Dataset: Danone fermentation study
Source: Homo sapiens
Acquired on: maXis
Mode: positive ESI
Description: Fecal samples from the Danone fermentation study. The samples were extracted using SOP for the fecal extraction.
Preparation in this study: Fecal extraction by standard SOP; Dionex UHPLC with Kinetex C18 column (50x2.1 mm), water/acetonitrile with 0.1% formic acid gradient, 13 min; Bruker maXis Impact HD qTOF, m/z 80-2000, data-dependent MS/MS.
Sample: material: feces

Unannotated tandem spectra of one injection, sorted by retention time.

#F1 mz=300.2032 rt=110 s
m/z (Th)	intensity
284.179	5
283.175	100
282.792	4
280.231	4
276.039	4
271.014	4
253.954	3
239.127	4
235.168	5
234.148	5
228.957	4
219.062	4
213.086	4
211.074	6
197.060	7
185.126	4
183.104	3
177.109	8
174.015	5
169.061	3
166.087	3
161.073	6
157.018	6
151.043	5
150.991	4
150.065	4
141.001	4
137.058	18
134.089	5
133.085	4
131.072	4
122.028	7
116.060	4
105.033	5
89.059	29
84.080	5

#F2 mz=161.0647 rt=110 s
m/z (Th)	intensity
161.065	100
148.055	13
147.050	10
146.031	9
142.998	5
142.062	11
138.042	8
137.042	7
135.049	8
127.032	8
126.044	10
118.027	10
116.971	7
114.092	8
105.033	6
97.065	7

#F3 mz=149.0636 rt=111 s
m/z (Th)	intensity
141.059	9
138.043	10
130.999	6
125.092	7
125.027	5
106.038	14
105.034	100
95.050	7
90.017	7

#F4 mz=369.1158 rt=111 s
m/z (Th)	intensity
369.118	100
367.148	15
366.700	7
366.278	5
352.843	6
329.836	5
325.045	13
323.124	8
322.120	7
321.123	31
314.334	7
305.007	8
291.015	7
271.020	6
251.078	11
247.014	6
236.005	7
226.872	8
219.070	6
217.056	7
217.032	5
203.061	6
203.024	5
192.084	6
192.024	5
191.002	6
187.129	5
184.124	4
181.029	6
181.000	5
179.972	10
163.078	4
151.119	8
133.087	4
123.118	11
85.013	7

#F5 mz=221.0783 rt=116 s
m/z (Th)	intensity
221.076	100
218.014	6
207.054	4
206.909	4
203.058	6
201.126	8
178.999	9
178.052	5
176.036	7
154.066	6
147.048	11
131.003	5
121.070	8
109.067	5
93.051	7
77.038	5
74.955	5

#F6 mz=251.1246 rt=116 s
m/z (Th)	intensity
251.122	100
243.074	5
231.075	11
218.086	6
215.027	9
206.120	10
204.052	6
198.013	5
194.056	8
191.017	7
185.096	5
180.030	7
178.995	6
168.948	8
168.043	8
125.041	7
116.107	8
111.115	8
110.064	6
105.032	13

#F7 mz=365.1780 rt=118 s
m/z (Th)	intensity
365.179	100
363.154	13
363.110	6
354.688	7
350.170	5
349.110	5
349.069	5
348.175	5
347.168	41
347.106	7
345.176	4
331.105	6
326.840	4
303.182	7
299.093	5
298.009	6
277.089	8
257.054	8
246.131	6
243.101	7
235.874	5
228.090	7
206.049	6
185.079	10
172.101	6
170.073	9
168.993	5
168.073	6
167.072	11
164.046	8
163.077	7
147.080	5
132.015	6
131.004	5
120.078	5
115.967	5

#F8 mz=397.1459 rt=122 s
m/z (Th)	intensity
397.145	100
388.143	3
376.835	4
373.135	3
363.157	3
357.122	3
356.112	3
354.270	3
336.171	5
334.982	3
323.049	5
318.107	3
315.104	3
313.031	4
297.095	4
293.099	4
285.065	4
267.884	4
258.093	4
253.097	4
235.096	6
234.093	4
228.776	3
215.045	3
209.061	6
185.081	3
185.043	3
179.106	6
161.996	3
153.056	3
145.084	3
143.009	3
127.039	4
110.973	3
100.991	3
86.094	4

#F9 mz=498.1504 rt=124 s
m/z (Th)	intensity
498.149	61
470.790	4
453.142	7
445.100	7
432.125	6
406.112	5
340.089	7
334.121	5
333.875	6
317.120	12
317.081	8
301.090	6
299.114	11
288.027	4
285.073	4
281.114	8
270.985	5
268.066	7
259.243	5
251.125	7
227.093	11
211.050	8
210.084	7
209.079	21
206.048	5
195.068	7
192.043	4
186.087	6
185.081	100
170.059	10
154.062	13
153.058	4
133.049	16
115.040	12
87.045	5
85.032	7

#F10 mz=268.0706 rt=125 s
m/z (Th)	intensity
268.070	100
266.184	24
266.030	26
265.018	26
264.992	27
259.054	33
258.073	26
258.046	38
251.142	23
251.075	30
249.037	26
245.142	34
244.062	21
241.008	23
232.033	21
230.942	28
226.994	21
223.136	51
215.134	21
215.021	52
211.069	32
207.167	24
207.103	56
198.107	26
197.129	25
191.071	22
185.086	39
179.017	24
177.019	21
170.059	36
161.025	22
157.087	29
127.034	25
109.022	26
97.030	38
83.088	21

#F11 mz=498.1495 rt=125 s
m/z (Th)	intensity
498.150	45
474.747	6
453.118	6
406.108	5
397.990	5
389.115	5
371.081	5
365.104	7
344.073	7
337.102	7
327.103	7
317.120	21
299.112	6
295.115	6
285.061	6
281.107	7
269.140	6
268.067	6
259.047	5
252.133	5
244.065	6
241.102	6
240.133	5
227.090	16
209.079	14
201.011	6
197.082	9
186.084	6
185.080	100
185.055	11
179.040	5
167.075	6
153.055	10
133.045	10
123.043	5
87.043	8

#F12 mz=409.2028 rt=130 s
m/z (Th)	intensity
409.207	100
407.188	4
393.430	2
392.197	8
391.195	22
379.784	2
371.067	2
367.861	3
365.161	2
365.110	3
359.086	3
350.039	2
345.656	2
334.105	3
333.987	3
313.108	2
302.087	2
285.141	2
283.066	2
278.753	2
275.123	2
265.098	3
259.099	2
251.080	4
242.035	3
236.023	3
233.089	3
225.102	2
221.023	2
211.128	2
207.054	2
154.084	2
133.035	3
131.140	2
123.045	3
97.027	2

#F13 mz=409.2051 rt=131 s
m/z (Th)	intensity
409.202	100
407.183	13
407.118	4
400.184	3
392.201	3
391.198	28
389.083	3
373.096	2
371.062	2
365.163	2
321.140	3
306.077	2
301.101	3
295.134	3
287.047	2
269.739	5
268.156	2
261.065	4
247.140	5
247.009	2
243.052	3
241.076	2
233.080	3
230.144	2
223.091	2
218.097	2
217.088	2
215.026	2
213.097	4
211.084	3
174.056	2
167.100	2
165.021	3
117.054	2
109.085	2
105.034	2

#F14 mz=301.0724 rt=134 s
m/z (Th)	intensity
301.070	100
299.149	11
299.057	4
298.094	5
282.025	4
279.093	5
265.152	5
265.100	4
263.052	3
256.097	5
253.259	4
250.133	5
246.178	3
242.069	6
231.043	5
219.060	6
217.076	6
216.034	4
215.076	6
215.052	4
213.043	4
205.040	4
201.152	3
200.072	4
191.101	4
171.035	4
169.088	4
151.044	4
150.030	6
137.091	4
134.998	5
134.974	3
128.983	3
124.082	5
123.036	3
111.042	4

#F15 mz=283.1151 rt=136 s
m/z (Th)	intensity
283.114	100
281.139	18
281.083	3
267.124	3
266.171	4
265.142	13
265.100	5
261.135	3
256.088	3
256.041	3
249.143	4
249.107	3
247.247	3
245.212	3
240.964	4
235.050	3
233.074	3
232.096	4
227.046	3
221.115	3
196.082	6
181.085	3
177.055	4
168.057	3
165.126	3
157.107	4
133.096	3
133.065	3
131.985	4
119.088	5
111.040	3
109.102	5
105.036	6
91.061	5
83.085	3
82.038	4

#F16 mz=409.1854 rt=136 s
m/z (Th)	intensity
409.186	100
407.248	6
407.195	31
391.199	7
348.117	3
343.040	3
339.209	3
337.123	3
308.091	4
275.092	3
269.210	3
268.080	3
266.134	4
266.109	3
258.081	3
253.042	3
250.082	6
245.076	4
243.060	4
237.108	7
229.133	5
221.051	3
197.011	3
196.001	3
187.090	4
151.130	3
149.060	8
143.108	3
142.046	4
125.060	3
124.043	3
110.034	4
105.072	3
105.034	3
97.029	3
85.031	3

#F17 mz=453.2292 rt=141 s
m/z (Th)	intensity
453.229	100
451.213	45
451.072	3
438.106	3
436.221	6
436.178	5
435.219	33
419.106	3
397.866	3
390.191	4
366.144	3
345.038	3
334.177	5
307.031	4
296.074	3
292.151	3
285.117	3
280.159	4
279.023	3
275.117	4
272.063	4
268.038	3
262.088	4
254.105	4
233.063	5
224.985	4
204.059	4
203.067	3
189.110	4
184.994	3
181.049	6
151.039	4
150.069	3
149.064	3
145.050	3
136.936	4

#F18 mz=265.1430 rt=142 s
m/z (Th)	intensity
265.141	100
252.088	5
250.105	4
249.107	7
247.988	4
247.190	10
246.184	8
235.132	4
234.053	4
230.124	4
229.126	5
228.073	4
226.015	5
219.935	4
217.124	8
207.063	5
193.087	13
193.068	4
187.115	13
176.092	5
175.071	5
175.026	4
166.033	5
164.052	5
161.095	4
160.086	7
157.022	4
152.092	5
145.061	5
143.000	5
135.123	4
135.079	7
131.970	5
119.074	5
105.072	9
97.027	6

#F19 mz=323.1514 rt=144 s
m/z (Th)	intensity
323.147	100
321.172	10
321.134	20
313.098	16
308.979	7
305.140	21
305.096	8
299.094	7
294.130	10
286.102	8
281.104	10
275.088	8
270.963	10
264.033	7
262.071	7
259.098	8
255.043	7
245.086	7
232.071	7
228.910	7
218.067	9
217.049	7
213.059	8
191.086	12
182.091	10
169.050	7
161.135	7
158.991	10
150.055	8
145.018	7
143.063	12
141.056	11
137.074	9
128.048	10
122.057	9
81.070	9

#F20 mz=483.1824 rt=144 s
m/z (Th)	intensity
483.182	100
481.213	7
466.029	4
423.237	4
423.148	3
404.124	3
404.079	4
396.110	4
367.164	5
345.094	3
341.993	4
333.154	3
331.040	5
327.045	4
321.058	3
318.209	4
316.187	4
296.060	4
289.111	4
283.150	5
271.126	3
257.087	3
250.081	4
245.118	4
238.121	3
234.084	3
231.119	4
222.052	3
213.106	3
192.113	3
184.062	5
175.120	4
151.038	3
150.063	3
139.087	3
132.064	4

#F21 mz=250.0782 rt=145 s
m/z (Th)	intensity
250.078	100
241.921	53
241.038	42
238.091	42
237.035	65
234.071	37
232.170	50
231.138	35
219.100	39
217.025	45
215.106	42
215.018	55
202.067	53
198.099	34
193.079	39
190.005	56
189.006	34
185.034	69
184.058	45
178.999	47
177.093	40
172.065	53
166.956	37
165.980	35
158.985	35
154.029	47
151.053	45
139.079	34
135.071	60
133.052	35
131.073	34
130.999	32
124.986	39
115.036	42
112.966	39
85.030	60

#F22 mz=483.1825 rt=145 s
m/z (Th)	intensity
483.185	100
481.236	16
480.279	8
474.198	9
469.101	8
411.234	10
390.163	8
381.031	8
374.816	9
359.223	8
350.692	11
337.109	13
325.108	11
316.192	11
316.088	9
312.993	8
312.013	8
307.118	12
296.092	9
286.142	14
283.155	15
279.155	10
279.106	8
267.104	8
265.035	9
263.080	10
254.163	9
239.127	10
231.030	8
200.082	12
187.075	8
161.955	8
151.043	12
138.062	13
137.018	12
107.049	16

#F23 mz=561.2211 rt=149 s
m/z (Th)	intensity
527.158	1
461.169	1
405.142	5
391.133	1
389.134	2
388.136	17
387.132	100
385.057	1
337.107	2
251.066	1
250.065	3
249.064	27
249.021	1
232.059	2
231.054	27
214.048	2
213.044	13
195.033	4
177.021	1
175.032	1

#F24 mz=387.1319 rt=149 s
m/z (Th)	intensity
387.130	100
385.223	4
385.175	8
361.122	4
355.677	3
249.065	77
233.053	3
232.055	8
231.054	84
227.161	3
223.088	3
214.044	11
213.044	50
211.092	4
210.162	6
209.153	25
207.043	3
195.029	10
194.070	3
192.142	3
191.139	8
187.122	3
183.033	4
177.023	6
175.018	3
163.142	6
160.052	3
157.013	3
155.057	3
149.098	4
141.025	3
139.081	3
137.099	3
122.067	3
119.087	3
85.030	5

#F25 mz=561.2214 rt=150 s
m/z (Th)	intensity
559.328	2
559.240	2
528.164	3
472.686	2
461.176	2
426.685	2
416.110	2
406.145	3
405.153	2
405.131	2
391.137	2
390.147	3
389.135	7
389.110	5
388.139	20
387.133	100
387.071	4
386.711	2
337.106	15
298.856	2
256.016	2
251.132	2
250.072	4
249.064	38
247.024	3
232.065	2
232.049	2
231.102	3
231.055	30
217.090	2
213.043	16
195.030	5
167.070	4
156.055	2
145.046	2
139.006	2

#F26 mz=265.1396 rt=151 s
m/z (Th)	intensity
265.139	100
262.256	6
256.086	7
254.043	6
252.107	6
249.118	18
249.064	9
247.126	9
244.061	8
243.093	14
237.002	6
231.048	14
221.156	9
215.009	17
208.114	7
207.101	35
207.068	12
204.060	10
203.097	8
203.057	23
201.126	13
191.074	14
188.065	7
185.055	7
179.000	8
173.092	7
172.989	7
171.121	7
160.992	13
157.049	11
147.936	11
130.043	8
119.000	8
116.069	6
105.033	27
81.037	10

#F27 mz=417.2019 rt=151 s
m/z (Th)	intensity
417.198	100
415.246	12
399.165	8
385.444	6
332.239	6
329.102	6
321.124	8
299.098	9
292.098	7
281.132	8
263.144	6
255.159	10
254.973	7
253.156	100
249.067	10
240.266	7
237.129	7
236.128	92
235.138	7
235.033	5
233.072	9
231.061	9
229.114	7
207.058	6
198.992	6
177.167	6
175.081	7
165.055	20
165.035	6
149.099	9
149.057	16
137.022	9
134.094	6
133.086	7
123.047	35
89.061	11

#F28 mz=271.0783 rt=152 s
m/z (Th)	intensity
271.077	100
269.159	4
265.037	8
259.088	6
254.103	5
251.079	4
249.130	5
247.025	10
229.226	6
225.068	4
225.038	5
222.104	4
215.022	7
202.088	6
201.012	6
197.123	7
191.086	4
189.087	5
186.999	5
179.104	6
177.992	4
171.116	4
165.992	5
159.083	6
155.144	5
155.105	4
150.094	4
140.044	8
131.000	5
125.057	5
113.017	5
109.066	5
105.037	9
101.062	7
99.078	5
95.084	4

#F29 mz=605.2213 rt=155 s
m/z (Th)	intensity
605.215	100
603.207	5
602.290	4
602.220	10
557.154	6
519.158	5
495.038	4
466.149	4
372.135	4
365.141	13
363.103	4
356.071	6
355.185	4
354.159	4
351.171	5
337.097	9
308.996	4
302.065	4
301.179	4
300.090	4
297.074	5
293.164	5
293.139	5
291.048	4
281.149	5
265.137	9
261.106	7
255.985	4
249.114	4
229.157	6
211.975	6
206.118	5
198.077	5
197.131	4
184.061	4
182.019	4

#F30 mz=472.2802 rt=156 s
m/z (Th)	intensity
472.281	100
470.175	4
469.194	5
459.277	9
442.791	4
433.891	3
389.128	5
343.075	4
342.913	4
327.175	4
325.154	4
324.229	5
323.090	4
321.135	4
320.093	4
308.205	3
308.033	4
307.199	4
306.096	4
294.226	4
289.142	4
283.150	4
279.099	4
279.075	4
277.206	7
276.205	11
257.105	4
236.126	21
235.114	4
216.120	4
207.119	5
206.118	30
176.026	4
173.079	4
137.057	6
116.069	5

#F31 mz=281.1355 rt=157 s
m/z (Th)	intensity
281.137	100
279.132	5
265.139	10
263.158	2
260.110	3
259.045	3
251.994	3
225.069	3
223.118	3
221.225	2
221.078	5
216.039	4
212.946	4
209.090	4
200.084	3
197.047	3
182.906	4
181.026	3
176.019	3
174.066	4
165.085	5
165.061	4
159.090	4
158.990	3
156.012	3
149.097	3
146.052	3
142.048	4
139.038	4
137.079	2
124.087	3
122.032	3
120.086	2
111.046	3
105.030	4
99.043	4

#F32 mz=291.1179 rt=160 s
m/z (Th)	intensity
291.120	100
284.061	9
277.899	10
271.145	10
259.816	11
250.063	11
243.161	8
235.133	12
228.090	10
212.137	8
212.076	13
201.111	9
201.077	9
199.109	13
193.138	11
192.110	10
191.110	10
190.058	12
175.113	9
173.121	11
171.032	8
167.070	9
165.162	11
163.123	11
163.054	8
156.070	8
143.056	11
137.094	8
136.080	8
121.063	9
112.040	13
111.117	8
109.061	11
107.086	9
105.034	11
83.084	9

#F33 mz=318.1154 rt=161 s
m/z (Th)	intensity
318.117	28
309.107	30
301.170	10
300.189	8
300.105	9
299.173	18
285.094	8
283.153	18
281.171	10
267.090	9
265.141	24
262.054	8
258.084	9
248.933	8
248.049	11
245.154	13
245.089	12
243.087	22
242.069	8
241.137	13
236.060	8
234.909	8
225.080	17
223.090	11
206.086	9
205.093	12
197.097	9
197.084	8
150.062	100
149.059	38
149.014	10
146.997	10
116.985	8
87.047	12
85.067	10
85.033	16

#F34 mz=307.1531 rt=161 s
m/z (Th)	intensity
307.152	100
305.139	18
305.097	16
290.143	5
282.927	5
272.837	5
263.157	5
260.099	7
255.113	5
246.149	5
243.120	8
235.103	6
233.129	5
232.071	6
228.131	7
223.094	4
219.019	5
213.061	6
211.025	5
194.975	5
193.100	4
192.061	5
185.028	4
181.038	5
180.942	6
179.108	5
175.086	4
173.131	4
163.062	6
160.993	6
159.086	5
151.993	6
147.116	5
145.103	5
141.089	5
119.080	5

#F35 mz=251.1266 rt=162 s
m/z (Th)	intensity
251.125	100
249.110	4
246.925	4
242.068	5
236.066	4
233.115	4
232.097	7
219.918	4
217.055	4
214.044	5
213.080	3
210.106	3
205.080	6
199.014	4
189.216	6
189.046	5
160.085	3
159.082	3
151.040	3
144.061	4
141.075	7
137.053	5
133.094	3
133.026	4
125.091	3
123.039	4
119.084	4
117.054	4
107.084	4
107.038	4
102.092	4

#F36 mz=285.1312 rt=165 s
m/z (Th)	intensity
285.131	100
283.155	10
283.085	4
275.149	4
253.144	4
252.144	4
251.122	6
250.111	4
245.044	4
243.020	5
237.033	4
231.146	4
223.139	6
217.064	7
214.103	6
211.102	7
208.075	6
200.055	6
193.161	8
189.073	4
187.060	4
187.036	4
184.005	4
156.081	5
149.062	4
147.078	3
145.051	4
144.074	5
143.107	4
133.036	4
124.117	5
124.044	3
108.044	4
107.050	4
105.037	4
100.082	3

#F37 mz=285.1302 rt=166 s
m/z (Th)	intensity
285.130	100
269.141	11
267.123	9
267.030	12
265.141	13
262.949	9
253.145	11
241.075	9
237.123	13
233.092	8
232.089	8
226.074	8
221.067	13
220.063	8
209.154	10
200.066	9
185.070	9
181.055	13
175.079	8
167.069	26
166.059	11
163.084	14
161.061	9
158.106	9
156.018	8
149.065	9
141.090	10
134.995	8
131.002	9
124.086	13
119.081	16
109.098	10
106.073	8
99.043	18
83.051	10
77.037	8

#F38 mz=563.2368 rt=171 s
m/z (Th)	intensity
563.235	86
561.234	6
560.251	3
428.693	3
359.129	3
359.013	3
337.103	13
326.247	4
321.136	4
320.108	17
319.107	100
317.068	3
302.095	9
301.099	26
300.112	3
299.102	3
285.130	6
281.090	4
268.174	3
267.151	9
264.083	3
263.080	39
261.041	3
255.065	4
253.136	4
247.129	3
246.079	3
245.070	48
243.034	3
227.061	27
225.078	3
209.048	8
207.056	5
189.041	4
171.032	3
147.065	3

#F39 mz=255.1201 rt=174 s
m/z (Th)	intensity
255.120	100
247.085	5
244.096	8
243.068	13
242.983	4
238.127	8
237.159	4
235.116	7
229.076	5
223.187	4
220.170	4
220.060	7
217.098	8
213.077	9
213.031	4
211.148	5
208.140	4
197.096	6
195.098	4
195.065	5
187.000	5
186.011	6
181.126	6
178.090	8
177.116	4
169.086	5
154.988	7
151.067	7
149.055	6
132.024	7
107.052	5
106.041	8
105.004	6
100.996	7
96.997	6
95.085	7

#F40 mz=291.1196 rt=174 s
m/z (Th)	intensity
291.122	100
285.062	8
281.071	5
278.098	6
273.088	4
271.109	5
266.926	4
250.096	4
241.142	5
240.143	3
229.015	4
223.827	4
221.087	4
219.017	4
218.051	3
217.092	3
215.134	7
209.077	5
208.106	4
198.026	3
197.011	3
195.083	4
187.085	4
179.000	3
178.040	5
177.085	3
170.078	4
140.922	3
132.979	3
131.089	4
129.061	4
125.098	5
120.086	5
119.106	4
95.089	5
84.084	4
